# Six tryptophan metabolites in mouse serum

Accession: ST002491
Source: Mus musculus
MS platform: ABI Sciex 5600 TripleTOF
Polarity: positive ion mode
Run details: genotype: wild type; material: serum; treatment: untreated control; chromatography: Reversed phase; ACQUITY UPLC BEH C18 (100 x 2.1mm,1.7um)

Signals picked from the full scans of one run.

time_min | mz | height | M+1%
12.67 | 311.1857 | 1.4e3 | -
12.67 | 593.3885 | 1.4e3 | 47
12.67 | 549.3602 | 1.2e3 | 40
12.67 | 637.4158 | 9.9e2 | 54
12.67 | 333.1674 | 9.0e2 | -
12.67 | 359.2046 | 8.1e2 | -
12.67 | 226.1808 | 7.6e2 | -
12.67 | 209.1539 | 4.5e2 | -
12.67 | 382.2794 | 4.3e2 | -
12.67 | 378.2336 | 4.1e2 | -
12.67 | 140.0683 | 4.1e2 | -
12.67 | 822.5700 | 4.1e2 | -
12.67 | 389.1972 | 4.0e2 | -
12.67 | 362.3051 | 3.9e2 | -
12.67 | 532.8532 | 3.9e2 | -
12.67 | 233.1148 | 3.7e2 | -
12.67 | 424.2854 | 3.6e2 | -
12.67 | 554.8643 | 3.3e2 | -
12.67 | 369.2734 | 2.9e2 | -
12.71 | 500.3801 | 1.5e3 | 41
12.71 | 392.2798 | 1.3e3 | -
12.71 | 524.2793 | 8.3e2 | -
12.71 | 383.1851 | 6.8e2 | -
12.71 | 476.3043 | 5.9e2 | -
12.71 | 574.4003 | 5.4e2 | -
12.71 | 335.1268 | 5.4e2 | -
12.71 | 368.1504 | 5.4e2 | -
12.71 | 463.3074 | 5.3e2 | -
12.71 | 299.1849 | 4.4e2 | -
12.75 | 346.1692 | 1.7e3 | -
12.75 | 335.2199 | 1.3e3 | 37
12.75 | 281.1744 | 8.9e2 | -
12.75 | 271.1526 | 8.1e2 | -
12.75 | 323.1846 | 4.8e2 | -
12.75 | 528.3778 | 4.0e2 | -
12.79 | 563.3772 | 1.8e3 | -
12.79 | 558.4219 | 1.6e3 | -
12.79 | 560.3353 | 9.5e2 | -
12.79 | 235.1671 | 6.9e2 | -
12.79 | 495.3141 | 6.7e2 | -
12.79 | 323.1481 | 6.1e2 | -
12.79 | 347.1805 | 5.6e2 | -
12.79 | 199.0941 | 4.3e2 | -
12.83 | 456.3541 | 1.3e3 | -
12.83 | 469.2929 | 9.0e2 | -
12.83 | 455.3149 | 8.4e2 | -
12.83 | 461.3082 | 8.1e2 | -
12.83 | 512.3459 | 7.3e2 | -
12.83 | 305.1739 | 6.6e2 | -
12.83 | 439.3227 | 6.1e2 | -
12.83 | 309.2269 | 5.6e2 | -
12.83 | 327.2115 | 5.3e2 | -
12.83 | 341.1634 | 5.0e2 | -
12.83 | 283.2634 | 4.3e2 | -
12.83 | 459.2579 | 4.1e2 | -
12.83 | 182.9617 | 3.9e2 | -
12.83 | 555.3002 | 3.0e2 | -
12.83 | 864.5648 | 2.8e2 | -
12.87 | 353.2363 | 5.2e2 | -
12.87 | 243.1210 | 5.0e2 | -
12.91 | 453.1909 | 1.8e3 | -
12.91 | 584.3341 | 1.8e3 | 37
12.91 | 359.2154 | 1.3e3 | -
12.91 | 417.2837 | 8.5e2 | 43
12.91 | 644.4606 | 8.1e2 | -
12.91 | 301.1635 | 7.5e2 | -
12.91 | 468.3181 | 6.7e2 | -
12.91 | 412.3274 | 6.4e2 | -
12.91 | 606.3928 | 5.5e2 | -
12.91 | 462.3121 | 5.1e2 | -
12.91 | 193.1586 | 4.3e2 | -
12.91 | 293.1725 | 4.2e2 | -
12.91 | 118.0859 | 3.2e2 | -
12.95 | 600.4326 | 1.1e3 | 45
12.95 | 673.5287 | 1.0e3 | 54
12.95 | 601.3362 | 9.0e2 | -
12.95 | 466.2952 | 8.0e2 | -
12.95 | 852.5500 | 7.0e2 | -
12.95 | 471.3136 | 5.5e2 | -
12.95 | 371.2030 | 5.1e2 | -
12.95 | 475.2901 | 5.0e2 | -
12.95 | 583.4036 | 4.8e2 | -
12.95 | 485.3575 | 4.3e2 | -
12.95 | 85.9407 | 3.6e2 | -
12.99 | 366.2424 | 1.7e3 | -
12.99 | 351.2152 | 1.0e3 | -
12.99 | 561.3620 | 1.0e3 | -
12.99 | 256.2275 | 9.5e2 | -
12.99 | 339.2523 | 5.4e2 | -
12.99 | 319.1907 | 5.0e2 | -
13.03 | 295.1905 | 1.2e3 | -
13.03 | 517.3363 | 1.2e3 | -
13.03 | 488.3018 | 1.0e3 | -
13.03 | 512.3385 | 1.0e3 | -
13.03 | 734.5302 | 8.7e2 | -
13.03 | 329.1934 | 8.4e2 | -
13.03 | 267.1966 | 6.5e2 | -
13.03 | 162.0760 | 5.3e2 | -
13.03 | 365.1932 | 5.2e2 | -
13.03 | 195.1366 | 4.2e2 | -
13.07 | 705.5573 | 2.0e3 | -
13.07 | 646.4737 | 1.6e3 | -
13.07 | 455.1688 | 7.8e2 | -
13.07 | 484.3500 | 6.7e2 | -
13.07 | 317.1733 | 6.2e2 | -
13.07 | 184.9862 | 5.6e2 | -
13.11 | 546.3212 | 1.9e3 | -
13.11 | 706.5587 | 1.5e3 | -
13.11 | 369.2267 | 1.2e3 | -
13.11 | 387.2374 | 1.0e3 | -
13.11 | 651.4306 | 9.5e2 | -
13.11 | 695.4545 | 7.5e2 | -
13.11 | 498.3287 | 7.5e2 | -
13.11 | 236.1654 | 6.4e2 | -
13.11 | 367.3361 | 5.6e2 | -
13.11 | 84.9940 | 4.6e2 | -
13.15 | 509.2801 | 1.5e3 | -
13.15 | 401.3411 | 1.4e3 | -
13.15 | 359.2090 | 1.3e3 | -
13.15 | 389.2523 | 1.2e3 | -
13.15 | 474.2640 | 1.1e3 | -
13.15 | 367.2703 | 9.0e2 | -
13.15 | 690.4983 | 8.7e2 | -
13.15 | 470.3315 | 8.2e2 | -
13.15 | 882.6313 | 7.4e2 | -
13.19 | 353.1627 | 1.6e3 | -
13.19 | 602.4476 | 1.2e3 | -
13.19 | 348.2026 | 9.3e2 | -
13.19 | 363.1809 | 7.7e2 | -
13.19 | 285.1319 | 7.5e2 | -
13.19 | 607.4042 | 7.2e2 | -
13.19 | 323.2206 | 6.7e2 | -
13.23 | 489.3082 | 9.9e2 | -
13.23 | 547.3463 | 8.9e2 | -
13.23 | 702.5688 | 8.8e2 | -
13.23 | 563.3782 | 7.8e2 | -
13.23 | 564.3797 | 7.1e2 | -
13.23 | 257.1366 | 6.7e2 | -
13.27 | 211.1327 | 1.3e3 | -
13.27 | 425.3124 | 7.9e2 | -
13.27 | 265.1803 | 7.7e2 | -
13.27 | 594.3778 | 7.0e2 | -
13.27 | 281.2484 | 6.5e2 | -
13.27 | 731.5431 | 6.2e2 | -
13.27 | 540.3626 | 6.2e2 | -
13.27 | 143.9588 | 6.2e2 | -
13.27 | 388.2519 | 4.9e2 | -
13.31 | 425.2691 | 1.9e3 | -
13.31 | 876.5328 | 1.8e3 | -
13.31 | 583.3269 | 1.2e3 | -
13.31 | 467.3210 | 1.1e3 | -
13.31 | 970.5520 | 1.0e3 | -
13.31 | 333.2043 | 9.8e2 | -
13.31 | 442.3395 | 8.5e2 | -
13.31 | 291.1937 | 7.9e2 | -
13.31 | 307.1896 | 7.5e2 | -
13.35 | 249.1847 | 1.2e3 | -
13.35 | 315.1783 | 1.2e3 | -
13.35 | 852.5454 | 1.1e3 | -
13.35 | 560.3326 | 1.1e3 | -
13.35 | 478.3303 | 1.0e3 | -
13.35 | 353.1576 | 9.3e2 | -
13.35 | 802.5417 | 9.1e2 | -
13.35 | 328.3214 | 8.8e2 | -
13.35 | 782.5656 | 8.6e2 | -
13.35 | 321.2410 | 8.4e2 | -
13.35 | 369.2652 | 6.5e2 | -
13.35 | 602.3440 | 6.2e2 | -
13.39 | 525.3730 | 1.7e3 | -
13.39 | 122.0961 | 1.5e3 | -
13.39 | 870.5488 | 1.4e3 | -
13.39 | 813.5413 | 1.1e3 | -
13.39 | 410.3265 | 1.0e3 | -
13.39 | 399.2580 | 5.7e2 | -
13.43 | 454.2967 | 1.7e3 | -
13.43 | 754.5387 | 1.2e3 | -
13.43 | 825.5742 | 8.3e2 | -
13.50 | 652.3845 | 1.4e3 | -
13.54 | 764.4273 | 2.1e3 | -
13.54 | 624.3898 | 2.0e3 | -
13.54 | 834.5973 | 1.9e3 | -
13.54 | 827.5448 | 1.9e3 | -
13.54 | 748.5433 | 1.8e3 | -
13.54 | 967.5259 | 1.5e3 | -
13.54 | 728.4303 | 1.4e3 | -
13.54 | 850.5828 | 1.4e3 | -
13.54 | 798.5618 | 1.3e3 | -
13.54 | 83.9966 | 1.2e3 | -
13.54 | 446.3709 | 1.0e3 | -
13.54 | 319.1605 | 9.4e2 | -
13.54 | 874.5748 | 7.8e2 | -
13.58 | 764.5596 | 1.9e3 | -
13.58 | 832.5773 | 1.5e3 | -
13.58 | 660.4855 | 1.4e3 | -
13.58 | 708.4057 | 1.3e3 | -
13.58 | 872.5624 | 1.2e3 | -
13.58 | 704.5181 | 1.2e3 | -
13.58 | 638.3980 | 1.1e3 | -
13.58 | 594.4888 | 9.8e2 | -
13.58 | 441.2088 | 8.4e2 | -
13.62 | 780.4253 | 1.8e3 | -
13.62 | 676.4187 | 1.7e3 | -
13.62 | 297.2409 | 1.6e3 | -
13.62 | 820.5827 | 1.4e3 | -
13.62 | 878.5390 | 1.3e3 | 82
13.62 | 917.5253 | 1.2e3 | -
13.62 | 273.1680 | 1.1e3 | -
13.62 | 126.9622 | 7.8e2 | -
13.70 | 750.4209 | 1.7e3 | -
13.70 | 828.5440 | 1.5e3 | -
13.74 | 701.5596 | 1.4e3 | -
13.74 | 814.5538 | 1.2e3 | -
13.78 | 496.3827 | 2.0e3 | -
13.82 | 808.5733 | 1.9e3 | -
13.86 | 525.6408 | 1.3e3 | -
13.98 | 287.1343 | 2.2e3 | -
13.98 | 290.1334 | 1.3e3 | -
14.02 | 244.1930 | 1.3e3 | -
14.10 | 709.4167 | 1.6e3 | -
14.14 | 391.2878 | 1.5e3 | -
14.14 | 863.5514 | 1.2e3 | -
14.18 | 936.5344 | 2.0e3 | -
14.18 | 538.8735 | 1.5e3 | -
14.22 | 824.5753 | 2.1e3 | -
14.22 | 297.2415 | 2.0e3 | -
14.22 | 104.1078 | 9.3e2 | -
14.26 | 662.4045 | 2.2e3 | -
14.49 | 678.4199 | 1.2e3 | -
14.49 | 60.0433 | 1.0e3 | -
14.53 | 774.5655 | 2.0e3 | -
14.53 | 354.1938 | 1.7e3 | -
14.53 | 872.5641 | 1.1e3 | -
14.57 | 104.1063 | 1.1e3 | -
14.61 | 606.3148 | 1.0e3 | -
14.65 | 626.2792 | 2.2e3 | -
14.65 | 702.4414 | 1.9e3 | -
14.65 | 624.2798 | 1.9e3 | -
14.69 | 744.4478 | 1.7e3 | -
14.69 | 389.2535 | 1.5e3 | -
14.69 | 918.5259 | 8.8e2 | -
14.73 | 356.2942 | 1.9e3 | -
14.73 | 409.2798 | 1.5e3 | -
14.73 | 798.5685 | 1.4e3 | -
14.73 | 425.2944 | 1.4e3 | -
14.73 | 884.5253 | 1.3e3 | -
14.73 | 641.4413 | 1.3e3 | -
14.73 | 638.9554 | 1.1e3 | -
14.73 | 755.5324 | 9.0e2 | -
14.73 | 638.4581 | 7.4e2 | -
14.77 | 864.5941 | 2.0e3 | -
14.77 | 616.4468 | 1.6e3 | -
14.77 | 956.5174 | 1.6e3 | -
14.77 | 568.3418 | 1.4e3 | -
14.77 | 704.4290 | 1.0e3 | -
14.77 | 602.2939 | 5.8e2 | -
14.81 | 441.2119 | 7.9e2 | -
14.81 | 98.9607 | 7.8e2 | -
14.81 | 331.2089 | 6.6e2 | -
14.81 | 162.0755 | 4.4e2 | -
14.85 | 738.4332 | 1.4e3 | 44
14.85 | 617.4411 | 7.0e2 | -
14.89 | 717.5557 | 2.1e3 | -
14.89 | 662.4416 | 2.1e3 | -
14.89 | 622.4090 | 8.7e2 | -
14.89 | 733.5439 | 8.6e2 | -
14.89 | 925.5257 | 8.3e2 | -
14.93 | 312.3270 | 9.8e2 | -
14.93 | 143.9588 | 6.7e2 | -
14.93 | 217.1055 | 4.8e2 | -
15.01 | 349.2757 | 2.0e3 | 31
15.01 | 556.3416 | 1.9e3 | -
15.01 | 389.2572 | 1.4e3 | -
15.01 | 506.3607 | 1.2e3 | -
15.01 | 83.9967 | 1.1e3 | -
15.01 | 273.1670 | 9.0e2 | -
15.01 | 644.4959 | 8.7e2 | -
15.01 | 467.3273 | 7.2e2 | -
15.01 | 484.3515 | 4.4e2 | -
15.05 | 305.1552 | 1.8e3 | -
15.05 | 594.3799 | 1.8e3 | -
15.05 | 304.1545 | 1.6e3 | -
15.05 | 926.5374 | 1.4e3 | -
15.05 | 814.5487 | 1.3e3 | -
15.05 | 740.4442 | 1.3e3 | -
15.05 | 502.3495 | 1.2e3 | -
15.05 | 739.5367 | 1.1e3 | -
15.05 | 600.4701 | 9.8e2 | -
15.05 | 718.5582 | 9.7e2 | -
15.05 | 387.2430 | 8.9e2 | -
15.05 | 632.3891 | 8.5e2 | -
15.05 | 363.3118 | 8.2e2 | -
15.05 | 271.2653 | 8.0e2 | -
15.05 | 359.2048 | 7.7e2 | -
15.05 | 426.3102 | 7.7e2 | -
15.05 | 740.5286 | 7.4e2 | -
15.05 | 236.1651 | 7.1e2 | -
15.05 | 453.3062 | 5.3e2 | -
15.05 | 764.4463 | 5.0e2 | -
15.05 | 184.9853 | 4.9e2 | -
15.05 | 85.9406 | 4.1e2 | -
15.09 | 816.5775 | 1.7e3 | -
15.09 | 480.3368 | 1.7e3 | -
15.09 | 351.2400 | 1.6e3 | -
15.09 | 392.2285 | 1.4e3 | -
15.09 | 458.3253 | 1.2e3 | -
15.09 | 871.5522 | 1.0e3 | -
15.09 | 313.1519 | 1.0e3 | -
15.09 | 397.1845 | 9.9e2 | -
15.09 | 431.2618 | 9.5e2 | -
15.09 | 670.4510 | 8.9e2 | -
15.09 | 407.3372 | 6.9e2 | -
15.09 | 118.0861 | 3.7e2 | -
15.13 | 468.3907 | 2.0e3 | -
15.13 | 512.4164 | 1.9e3 | 39
15.13 | 424.3627 | 1.9e3 | -
15.13 | 429.3200 | 1.8e3 | -
15.13 | 385.2940 | 1.4e3 | -
15.13 | 380.3391 | 9.9e2 | -
15.13 | 473.3459 | 9.7e2 | -
15.13 | 250.1783 | 9.2e2 | -
15.13 | 341.2674 | 8.4e2 | -
15.13 | 517.3711 | 7.2e2 | -
15.17 | 562.8655 | 5.6e2 | -
15.21 | 227.2013 | 2.1e3 | -
15.21 | 209.1903 | 1.8e3 | -
15.21 | 228.1969 | 1.1e3 | -
15.21 | 636.4235 | 1.1e3 | -
15.21 | 722.5060 | 6.6e2 | -
15.21 | 645.4665 | 6.0e2 | -
15.21 | 60.0443 | 5.5e2 | -
15.25 | 399.2552 | 1.0e3 | -
15.25 | 305.2441 | 4.5e2 | -
15.25 | 329.1941 | 4.4e2 | -
15.29 | 590.4273 | 9.3e2 | -
15.29 | 377.2665 | 8.3e2 | -
15.29 | 427.3258 | 7.5e2 | -
15.29 | 319.1625 | 5.0e2 | -
15.29 | 382.2748 | 4.8e2 | -
15.29 | 736.4405 | 4.7e2 | -
15.33 | 463.3033 | 1.2e3 | -
15.33 | 385.3471 | 1.1e3 | -
15.33 | 592.4338 | 1.0e3 | -
15.33 | 494.3261 | 1.0e3 | -
15.33 | 502.3747 | 9.8e2 | -
15.33 | 507.3299 | 9.3e2 | -
15.33 | 620.3913 | 8.0e2 | -
15.33 | 891.5200 | 7.9e2 | -
15.33 | 856.5799 | 6.7e2 | -
15.33 | 485.3579 | 6.4e2 | -
15.37 | 666.4353 | 2.2e3 | 46
15.37 | 847.5540 | 1.1e3 | -
15.37 | 698.4369 | 1.1e3 | -
15.37 | 688.4183 | 1.0e3 | -
15.37 | 343.1764 | 7.0e2 | -
15.37 | 299.2947 | 6.3e2 | -
15.37 | 301.1639 | 4.7e2 | -
15.40 | 324.2904 | 2.1e3 | -
15.40 | 321.2405 | 1.9e3 | -
15.40 | 794.5490 | 1.8e3 | -
15.40 | 672.4218 | 1.8e3 | -
15.40 | 916.5848 | 1.5e3 | -
15.40 | 321.2110 | 1.5e3 | -
15.40 | 327.2286 | 1.5e3 | -
15.40 | 370.2956 | 1.4e3 | -
15.40 | 347.2602 | 1.4e3 | -
15.40 | 279.2320 | 9.5e2 | -
15.44 | 766.5401 | 1.9e3 | -
15.44 | 608.3940 | 1.8e3 | -
15.44 | 341.1789 | 1.7e3 | -
15.44 | 796.5476 | 1.7e3 | -
15.44 | 824.5691 | 1.6e3 | 40
15.44 | 346.2600 | 1.6e3 | -
15.44 | 784.4765 | 1.4e3 | -
15.44 | 378.2091 | 1.4e3 | -
15.44 | 297.2429 | 1.3e3 | -
15.44 | 895.6060 | 1.3e3 | -
15.44 | 842.5155 | 1.3e3 | -
15.44 | 213.1857 | 1.1e3 | -
15.44 | 663.4394 | 1.1e3 | -
15.44 | 281.2479 | 1.0e3 | -
15.44 | 354.1861 | 1.0e3 | -
15.44 | 319.2258 | 1.0e3 | -
15.44 | 126.9620 | 8.6e2 | -
15.44 | 299.2578 | 8.4e2 | -
15.44 | 893.5328 | 8.2e2 | -
15.44 | 811.5284 | 7.3e2 | -
15.44 | 171.1384 | 5.5e2 | -
15.48 | 651.4410 | 1.7e3 | -
15.48 | 704.4511 | 1.5e3 | -
15.48 | 185.1539 | 1.3e3 | -
15.48 | 460.2401 | 1.2e3 | -
15.48 | 436.2552 | 9.9e2 | -
15.48 | 728.5706 | 9.6e2 | -
15.48 | 806.4610 | 9.2e2 | -
15.48 | 925.5277 | 9.0e2 | -
15.48 | 808.4603 | 7.3e2 | -
15.48 | 765.5254 | 6.6e2 | -
15.52 | 294.1883 | 2.2e3 | -
15.52 | 311.1629 | 1.9e3 | -
15.52 | 889.5606 | 1.5e3 | -
